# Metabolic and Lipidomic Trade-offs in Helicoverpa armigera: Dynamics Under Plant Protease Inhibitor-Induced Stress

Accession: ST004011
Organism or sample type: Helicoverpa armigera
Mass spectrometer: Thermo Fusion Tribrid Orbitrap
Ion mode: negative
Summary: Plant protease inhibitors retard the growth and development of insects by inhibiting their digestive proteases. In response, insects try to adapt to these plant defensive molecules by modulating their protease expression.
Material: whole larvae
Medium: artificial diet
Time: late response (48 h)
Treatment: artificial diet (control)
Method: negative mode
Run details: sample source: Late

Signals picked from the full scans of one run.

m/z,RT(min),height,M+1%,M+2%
717.3209,5.70,5.7e4,44,-
853.2957,5.70,3.7e4,44,-
571.3173,5.70,1.5e4,-,-
1057.2576,5.70,1.4e4,-,-
847.2790,5.70,1.3e4,-,-
528.2918,5.70,1.1e4,-,-
490.1788,5.70,1.1e4,-,-
915.2659,5.70,9.7e3,-,-
649.3333,5.73,9.7e4,39,9
785.3083,5.73,4.7e4,42,-
921.2831,5.73,2.4e4,51,-
438.2076,5.73,1.5e4,-,-
639.3044,5.73,1.3e4,-,-
707.2918,5.73,1.1e4,-,-
775.2790,5.73,1.0e4,-,-
455.2108,5.76,3.5e4,19,-
351.2539,5.76,1.6e4,-,-
711.3045,5.76,1.1e4,-,-
454.2027,5.79,2.2e4,-,-
989.2702,5.79,1.5e4,50,-
391.2469,5.79,1.0e4,-,-
379.2339,5.79,9.8e3,-,-
609.5099,5.82,6.5e4,47,-
473.2824,5.82,5.5e4,-,-
396.8907,5.82,2.3e4,-,-
621.4013,5.82,1.6e4,60,-
724.4587,5.82,1.2e4,-,-
310.1739,5.82,1.0e4,-,-
693.5481,5.82,1.0e4,-,-
310.9308,5.85,9.0e4,-,-
347.2202,5.85,5.0e4,21,-
412.2889,5.85,4.3e4,29,-
466.1663,5.85,4.0e4,30,-
455.1123,5.85,3.8e4,-,-
405.1611,5.85,3.7e4,-,-
559.4732,5.85,3.7e4,-,-
454.1133,5.85,3.6e4,-,-
325.1841,5.85,3.6e4,23,-
322.9136,5.85,3.3e4,-,-
299.9189,5.85,3.2e4,-,-
311.1686,5.85,2.9e4,-,-
554.8052,5.85,2.6e4,-,-
625.4690,5.85,2.5e4,41,-
721.5379,5.85,2.1e4,51,-
430.9280,5.85,2.0e4,-,-
581.4550,5.85,1.9e4,-,-
449.3272,5.85,1.7e4,-,-
619.1704,5.85,1.6e4,-,-
687.1577,5.85,1.6e4,-,-
328.1683,5.85,1.5e4,-,-
481.3534,5.85,1.4e4,-,-
386.9396,5.85,1.4e4,-,-
328.9034,5.85,1.3e4,-,-
823.1328,5.85,1.3e4,-,-
764.5086,5.85,1.2e4,-,-
711.4067,5.85,1.2e4,-,-
264.9343,5.85,1.1e4,-,-
921.3925,5.85,1.0e4,-,-
297.1528,5.85,1.0e4,-,-
265.1479,5.88,6.9e4,13,-
398.1319,5.88,6.4e4,16,29
507.3149,5.88,6.1e4,28,-
536.8841,5.88,6.1e4,16,-
457.1127,5.88,5.2e4,21,47
390.9012,5.88,3.5e4,-,-
362.9409,5.88,3.3e4,-,-
458.8885,5.88,3.2e4,-,-
486.8178,5.88,2.8e4,-,-
485.2579,5.88,2.8e4,24,-
285.2434,5.88,2.4e4,-,-
643.4191,5.88,2.1e4,42,-
390.8919,5.88,2.1e4,-,-
322.9043,5.88,1.9e4,-,-
282.8555,5.88,1.9e4,-,-
526.8663,5.88,1.5e4,-,-
606.1360,5.88,1.4e4,-,-
226.9658,5.88,1.2e4,-,-
779.3942,5.88,1.1e4,-,-
393.1868,5.88,1.0e4,-,-
402.8846,5.88,1.0e4,-,-
325.2383,5.91,8.2e4,21,-
468.8965,5.91,7.9e4,-,-
242.9434,5.91,5.8e4,-,-
535.3560,5.91,4.6e4,33,35
451.1144,5.91,3.4e4,26,59
350.8428,5.91,3.4e4,-,-
627.4242,5.91,3.1e4,37,-
456.1136,5.91,3.0e4,-,-
236.1053,5.91,2.9e4,-,-
339.2000,5.91,2.4e4,-,-
545.3850,5.91,2.4e4,43,-
526.8760,5.91,2.3e4,-,-
329.1524,5.91,2.3e4,-,-
458.8791,5.91,2.0e4,-,-
254.9168,5.91,1.8e4,-,-
483.1951,5.91,1.8e4,-,-
474.2858,5.91,1.7e4,-,-
749.1282,5.91,1.7e4,-,-
534.1540,5.91,1.6e4,-,-
414.1269,5.91,1.4e4,-,-
427.1636,5.91,1.2e4,-,-
594.8650,5.91,1.1e4,-,-
555.3455,5.91,1.0e4,-,-
817.1160,5.91,1.0e4,-,-
485.0687,5.94,7.3e4,15,10
400.9091,5.94,5.5e4,-,-
603.1142,5.94,5.2e4,26,-
338.1972,5.94,4.6e4,-,-
642.3959,5.94,4.2e4,49,-
557.1084,5.94,3.6e4,-,-
377.1637,5.94,3.2e4,-,-
332.9217,5.94,3.1e4,-,-
691.3314,5.94,3.0e4,36,-
513.0637,5.94,2.9e4,-,-
341.1088,5.94,2.2e4,-,-
551.1825,5.94,2.1e4,-,-
755.1454,5.94,1.1e4,-,-
532.3021,5.97,9.4e4,27,-
609.4740,5.97,8.2e4,41,9
600.2898,5.97,6.3e4,33,-
668.2773,5.97,4.4e4,30,-
736.2650,5.97,3.3e4,31,-
637.3960,5.97,2.9e4,38,-
254.9263,5.97,2.3e4,-,-
804.2522,5.97,2.3e4,-,-
640.3339,5.97,2.0e4,-,-
294.9534,5.97,1.6e4,-,-
489.3044,5.97,1.6e4,-,-
872.2396,5.97,1.5e4,-,-
463.3428,5.97,1.5e4,-,-
857.5784,5.97,1.3e4,-,-
940.2265,5.97,1.1e4,-,-
594.8539,5.97,1.1e4,-,-
279.2419,5.97,1.1e4,-,-
613.1533,5.97,9.9e3,-,-
309.1705,6.00,4.7e4,-,-
354.3013,6.00,3.8e4,-,-
439.3428,6.00,1.8e4,-,-
447.1455,6.00,1.8e4,-,-
515.3745,6.00,1.7e4,-,-
393.8935,6.00,1.3e4,-,-
395.1529,6.03,4.4e4,25,-
361.1631,6.03,3.9e4,27,-
790.5244,6.03,1.8e4,40,-
257.0517,6.03,9.9e3,-,-
1006.6446,6.06,4.6e4,52,-
615.3904,6.06,3.7e4,39,-
1028.6266,6.06,1.8e4,63,-
633.4010,6.06,1.3e4,-,-
534.3178,6.09,3.2e4,35,-
447.3479,6.09,1.9e4,-,-
670.2934,6.09,1.6e4,31,-
738.2809,6.09,1.5e4,-,-
695.4123,6.09,1.4e4,-,-
757.4533,6.12,3.7e4,62,-
602.3055,6.12,2.2e4,35,-
240.9286,6.12,1.7e4,-,-
711.4478,6.12,1.7e4,49,-
747.4246,6.12,1.5e4,42,48
367.2641,6.12,1.1e4,-,-
490.3302,6.15,5.8e4,24,-
655.4429,6.15,2.2e4,36,-
494.3253,6.15,1.7e4,-,-
763.3993,6.15,9.9e3,-,-
477.3043,6.18,4.1e4,38,-
380.1662,6.18,1.7e4,-,-
582.3776,6.18,1.4e4,-,-
554.3830,6.18,1.1e4,-,-
402.3013,6.21,1.4e4,41,-
493.3380,6.21,1.0e4,-,-
645.3054,6.24,4.0e4,38,-
713.2928,6.24,2.9e4,35,-
849.2678,6.24,1.1e4,-,-
891.5263,6.24,1.0e4,-,-
428.9614,6.24,9.6e3,-,-
577.3180,6.27,8.1e4,32,-
369.3008,6.27,2.8e4,-,-
492.3459,6.27,2.7e4,24,-
408.1607,6.27,2.2e4,24,-
781.2804,6.27,2.0e4,48,-
919.4747,6.27,1.1e4,48,-
569.3846,6.27,9.5e3,-,-
637.4324,6.30,3.5e4,40,-
599.3955,6.30,2.1e4,-,-
565.3747,6.33,2.2e4,34,-
390.8805,6.33,1.1e4,-,-
306.9190,6.36,8.4e4,7,-
296.8901,6.36,1.4e4,-,-
600.8534,6.36,1.1e4,-,-
448.3043,6.36,9.9e3,-,-
551.3292,6.39,6.5e4,27,34
675.3352,6.39,5.7e4,43,-
368.8894,6.39,2.3e4,-,-
594.8429,6.39,2.1e4,-,-
515.3523,6.39,1.5e4,-,-
643.2649,6.41,2.4e4,-,-
527.3743,6.41,1.7e4,40,-
808.8342,6.41,1.1e4,-,-
459.8840,6.41,1.1e4,-,-
415.2853,6.41,1.1e4,-,-
